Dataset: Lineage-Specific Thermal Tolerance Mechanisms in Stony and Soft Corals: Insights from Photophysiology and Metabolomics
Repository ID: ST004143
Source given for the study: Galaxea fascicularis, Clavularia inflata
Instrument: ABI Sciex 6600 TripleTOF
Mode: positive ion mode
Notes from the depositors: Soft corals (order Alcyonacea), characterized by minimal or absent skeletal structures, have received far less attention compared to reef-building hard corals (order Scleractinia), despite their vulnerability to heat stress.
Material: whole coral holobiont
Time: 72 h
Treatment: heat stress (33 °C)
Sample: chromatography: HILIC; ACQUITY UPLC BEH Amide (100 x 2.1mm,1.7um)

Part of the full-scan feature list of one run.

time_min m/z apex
2.69 950.583 9.6e7
2.69 611.467 4.4e7
2.69 955.538 3.9e7
2.69 335.258 2.9e7
2.69 953.523 2.1e7
2.69 613.481 1.6e7
2.69 668.546 1.5e7
2.69 710.592 1.4e7
2.70 696.577 2.1e7
2.74 456.405 1.6e7
2.74 682.562 1.4e7
2.76 136.062 1.6e8
2.76 156.984 1.5e7
2.77 212.059 8.5e7
2.78 521.330 3.5e7
2.81 450.358 2.0e7
2.84 313.274 1.8e7
2.84 428.374 1.7e7
2.84 579.282 1.4e7
2.87 188.139 1.1e8
2.89 644.452 3.9e8
2.89 400.342 4.8e7
2.89 71.606 1.7e7
2.89 607.183 1.6e7
2.90 137.046 7.4e8
2.92 105.070 5.9e7
2.92 122.096 1.5e7
2.96 180.102 3.7e7
2.97 297.185 3.6e7
2.97 268.104 1.4e7
2.97 315.195 1.3e7
3.00 132.102 6.9e7
3.02 562.374 4.8e9
3.02 578.368 2.7e7
3.03 178.134 2.3e7
3.03 174.124 1.6e7
3.04 518.405 3.0e7
3.04 466.352 1.7e7
3.04 494.361 1.4e7
3.06 536.358 2.9e7
3.10 466.329 8.3e7
3.11 490.374 3.5e8
3.12 568.340 1.9e7
3.15 594.364 1.6e7
3.21 510.392 1.2e8
3.21 140.002 2.4e7
3.21 314.233 1.8e7
3.22 578.369 2.1e7
3.23 496.377 2.2e7
3.23 502.293 1.4e7
3.26 396.359 1.2e8
3.26 482.362 2.7e7
3.26 351.301 1.6e7
3.28 124.024 1.7e7
3.28 312.217 1.3e7
3.29 208.133 2.0e7
3.30 468.345 1.4e7
3.32 174.124 4.2e7
3.33 394.343 1.8e7
3.36 288.217 3.7e7
3.36 140.002 3.0e7
3.36 505.339 2.5e7
3.36 299.160 1.5e7
3.44 374.290 3.0e7
3.44 286.201 2.8e7
3.44 505.339 2.7e7
3.49 112.051 4.2e7
3.50 140.002 3.4e7
3.50 124.025 2.2e7
3.54 124.025 2.2e7
3.55 202.107 3.3e7
3.56 124.039 1.3e7
3.60 160.108 5.0e7
3.61 140.002 3.6e7
3.61 124.024 2.2e7
3.62 174.113 1.7e7
3.62 351.253 1.3e7
3.63 697.341 1.7e7
3.64 443.384 1.1e8
3.65 142.035 2.2e7
3.67 124.024 2.1e7
3.67 429.369 1.8e7
3.67 242.150 1.3e7
3.70 215.053 4.9e7
3.70 260.186 1.6e7
3.71 138.055 1.4e8
3.72 415.353 7.6e7
3.73 140.002 3.8e7
3.75 124.024 2.4e7
3.78 142.035 2.5e7
3.81 160.133 8.9e7
3.85 193.089 3.8e8
3.85 131.070 2.2e8
3.85 132.074 1.3e7
3.87 174.112 1.4e9
3.87 196.094 2.4e7
3.87 347.218 1.7e7
3.87 142.086 1.4e7
3.88 382.379 6.0e7
3.95 140.002 4.5e7
3.95 124.024 2.7e7
3.99 168.069 3.3e7
3.99 236.035 1.3e7
4.01 198.079 3.2e8
4.01 220.061 3.2e7
4.01 417.134 2.0e7
4.01 395.152 1.6e7
4.02 246.170 2.5e7
4.03 158.081 7.5e7
4.07 144.066 1.9e7
4.08 140.002 4.9e7
4.08 124.024 3.0e7
4.14 93.037 1.3e7
4.16 297.185 1.7e7
4.18 174.112 3.2e8
4.18 176.103 1.3e7
4.22 124.024 3.2e7
4.22 118.123 2.3e7
4.25 259.129 2.1e7
4.27 98.975 1.4e7
4.29 232.154 4.2e8
4.30 142.086 2.3e7
4.30 98.096 1.3e7
4.31 160.097 8.9e8
4.33 155.082 1.4e7
4.34 187.155 1.3e7
4.38 158.117 2.0e9
4.39 180.099 2.9e7
4.39 315.228 2.7e7
4.42 130.097 2.5e7
4.49 132.102 7.0e7
4.49 98.975 1.3e7
4.51 226.092 1.5e7
4.52 144.102 1.6e9
4.52 287.196 1.8e8
4.52 166.084 6.2e7
4.52 309.178 4.8e7
4.52 261.181 3.3e7
4.52 283.163 1.3e7
4.54 118.086 2.8e8
4.54 124.024 3.9e7
4.54 119.090 1.6e7
4.57 142.035 4.7e7
4.57 282.013 1.4e7
4.57 158.012 1.3e7
4.58 165.051 1.1e8
4.58 140.002 7.6e7
4.58 124.024 4.3e7
4.58 181.028 3.9e7
4.59 116.107 2.2e7
4.62 104.107 1.2e9
4.62 218.139 2.0e7
4.62 98.975 1.5e7
4.63 105.110 6.4e7
4.65 104.107 1.1e9
4.65 285.144 2.8e7
4.65 121.032 2.8e7
4.74 138.055 4.2e7
4.84 341.168 2.2e8
4.84 182.079 1.0e8
4.85 243.170 1.7e7
4.88 263.196 2.5e7
4.88 250.626 2.5e7
4.89 160.097 7.6e9
4.89 319.186 1.1e9
4.89 88.076 4.9e7
4.89 330.171 3.5e7
4.89 258.615 2.1e7
4.89 242.087 1.8e7
4.89 478.275 1.8e7
4.89 338.160 1.8e7
4.89 258.065 1.5e7
4.89 401.177 1.5e7
4.90 161.094 2.4e7
4.92 174.112 5.8e7
4.93 342.172 3.3e7
4.97 332.229 3.4e7
4.97 114.091 2.1e7
4.98 229.154 1.7e7
4.99 173.140 1.3e8
5.00 198.053 3.3e7
5.00 157.097 3.0e7
5.01 100.076 8.0e7
5.02 146.081 7.8e8
5.03 241.155 6.6e7
5.03 162.112 5.2e7
5.03 114.091 1.5e7
5.04 204.123 3.3e8
5.04 100.076 7.7e7
5.04 82.065 2.9e7
5.04 318.116 1.3e7
5.06 243.170 7.7e8
5.06 197.165 1.3e7
5.10 176.128 4.1e7
5.10 303.155 3.1e7
5.11 160.107 1.1e8
5.16 175.121 5.4e7
5.17 174.124 5.3e9
5.21 217.155 5.9e7
5.22 174.113 8.8e7
5.23 116.071 2.5e7
5.24 162.076 6.9e7
5.30 162.112 1.5e9
5.30 185.092 1.1e9
5.30 248.149 2.9e7
5.31 144.102 5.8e7
5.33 82.065 1.1e8
5.34 146.081 1.9e9
5.34 100.076 3.6e8
5.34 458.198 4.7e7
5.34 313.124 4.5e7
5.34 335.106 4.2e7
5.34 182.079 2.6e7
5.34 101.079 2.1e7
5.34 498.178 1.5e7
5.35 277.089 3.5e8
5.35 82.065 1.2e8
5.35 128.071 8.3e7
5.35 293.063 3.4e7
5.41 236.149 2.3e8
5.41 200.103 5.5e7
5.41 258.131 2.9e7
5.44 148.043 1.4e7
5.47 152.074 1.5e7
5.49 176.128 2.4e9
5.49 117.055 1.3e7
5.52 100.076 1.0e8
5.52 160.108 3.4e7
5.53 146.081 5.9e8
5.53 159.076 3.0e7
5.53 104.107 2.3e7
5.57 187.108 4.1e7
5.59 303.155 1.5e9
5.61 170.117 1.4e7
5.62 156.102 1.1e8
5.63 204.134 2.4e7
5.64 192.123 1.7e8
5.65 203.139 3.7e7
5.65 218.150 1.7e7
5.66 155.082 5.9e7
5.68 176.875 4.9e7
5.68 94.930 1.4e7
5.70 198.053 1.8e7
5.72 198.149 5.3e7
5.73 144.102 1.1e8
5.74 166.086 1.5e9
5.75 158.118 6.8e7
5.75 100.076 1.8e7
5.75 104.107 1.7e7
5.76 146.118 3.8e7
5.78 132.102 2.1e9
5.78 176.128 2.2e8
5.79 133.105 1.6e8
5.80 104.107 1.7e7
5.83 162.112 3.0e9
5.83 103.039 4.8e7
5.83 174.112 2.6e7
5.84 152.071 1.9e8
5.84 188.092 1.8e7
5.85 102.091 2.1e7
5.85 233.149 1.7e7
5.86 146.092 3.4e7
5.88 245.113 6.4e9
5.88 230.090 4.0e7
5.88 144.102 3.5e7
5.88 186.100 3.5e7
5.88 283.069 2.7e7
5.91 347.145 1.6e8
5.91 159.076 1.3e7
5.95 160.097 2.4e8
5.95 329.058 3.1e7
5.95 162.076 1.8e7
5.96 289.139 1.7e8
5.98 180.102 5.0e8
5.98 148.097 1.6e7
5.99 146.081 8.4e7
5.99 100.076 1.7e7
6.05 192.123 5.2e8
6.06 148.043 3.2e7
6.06 134.081 2.5e7
6.08 202.107 3.4e9
6.08 190.107 2.4e7
6.08 203.105 1.8e7
6.09 224.089 2.9e7
6.10 236.149 4.3e8
6.10 128.953 4.4e7
6.14 241.154 1.3e7
6.16 274.910 9.1e7
6.16 380.874 4.6e7
6.16 446.846 4.5e7
6.16 552.811 3.8e7
6.16 486.839 3.3e7
6.16 592.803 2.6e7
6.17 658.775 4.0e7
6.17 462.877 2.9e7
6.17 764.739 2.9e7
6.17 528.849 2.5e7
6.17 698.767 2.3e7
6.17 568.842 1.8e7
6.17 954.685 1.7e7
6.18 104.992 1.6e8
6.18 316.921 9.9e7
6.18 356.913 5.3e7
6.18 625.788 1.5e7
6.18 634.814 1.4e7
6.18 650.845 1.3e7
6.18 678.770 1.3e7
6.18 708.887 1.3e7
6.18 711.757 1.3e7
6.19 146.117 1.2e9
6.19 128.954 4.5e8
6.19 268.998 2.2e8
6.19 292.959 1.3e8
6.19 186.995 1.2e8
6.19 226.988 8.9e7
6.19 250.949 7.4e7
6.19 398.924 6.6e7
6.19 332.952 5.3e7
6.19 480.927 4.6e7
6.19 422.885 4.4e7
6.19 374.962 4.3e7
6.19 438.916 4.0e7
6.19 504.888 3.5e7
6.19 562.930 3.3e7
6.19 456.966 3.3e7
6.19 520.919 3.1e7
6.19 538.969 2.9e7
6.19 586.891 2.8e7
6.19 433.004 2.6e7
6.19 544.881 2.5e7
6.19 496.958 2.5e7
6.19 414.955 2.5e7
6.19 644.933 2.2e7
6.19 668.894 2.2e7
6.19 626.884 2.1e7
6.19 605.792 2.1e7
6.19 87.044 2.0e7
6.19 610.852 2.0e7
6.19 870.702 2.0e7
6.19 602.923 1.9e7
6.19 144.985 1.9e7
6.19 351.001 1.7e7
6.19 692.855 1.6e7
6.19 515.008 1.5e7
6.19 740.778 1.5e7
6.19 620.972 1.5e7
6.19 716.816 1.3e7
6.21 234.918 6.8e7
6.21 340.882 5.8e7
6.22 166.086 1.2e8
6.26 252.144 8.4e8
6.28 179.074 8.2e8
6.28 117.055 2.3e8
6.29 231.170 9.6e8
6.29 100.076 7.3e7
6.29 132.102 2.2e7
6.30 180.102 3.7e7
6.31 172.133 1.1e8
6.32 160.133 9.4e7
6.34 290.160 2.0e8
6.34 193.053 5.6e7
6.35 192.123 3.5e8
6.35 245.113 1.3e7
6.40 216.098 1.5e7
6.41 146.081 2.7e7
6.42 202.107 6.1e7
6.44 333.129 3.5e7
6.45 204.123 2.4e8
6.51 311.116 1.4e7
6.60 160.097 1.6e8
6.66 187.108 1.5e7
6.77 146.081 4.0e7
6.82 257.933 6.7e7
6.82 262.888 2.0e7
6.83 146.081 3.7e7
7.01 146.081 2.0e7
7.02 439.142 2.3e7
7.42 146.081 1.4e7
8.11 165.051 1.3e7
8.74 189.160 2.4e7
9.34 170.068 4.0e7
9.71 160.097 1.3e8
10.14 83.060 1.5e7
10.29 83.060 2.2e7
10.30 126.077 1.5e7
10.32 97.076 1.3e7
10.38 125.082 1.8e7
10.38 126.077 1.7e7
10.38 97.076 1.7e7
10.38 111.067 1.3e7
10.41 83.060 3.0e7
10.46 83.060 2.5e7
10.50 83.060 2.7e7
10.50 126.077 1.6e7
10.55 110.071 2.0e7
10.60 126.077 1.8e7
10.83 126.077 1.4e7
11.10 83.060 2.4e7
11.10 126.077 1.6e7
11.13 97.076 1.4e7
11.17 126.077 1.6e7
11.35 83.060 2.6e7
11.35 99.055 2.3e7
11.35 110.071 1.9e7
11.36 125.082 1.7e7
11.39 97.076 1.5e7
11.44 110.071 2.0e7
11.46 97.076 1.7e7
11.47 83.060 2.9e7
11.52 83.060 3.0e7
11.52 126.077 1.7e7
11.70 126.077 1.6e7
11.77 126.077 1.7e7
11.88 126.078 1.8e7
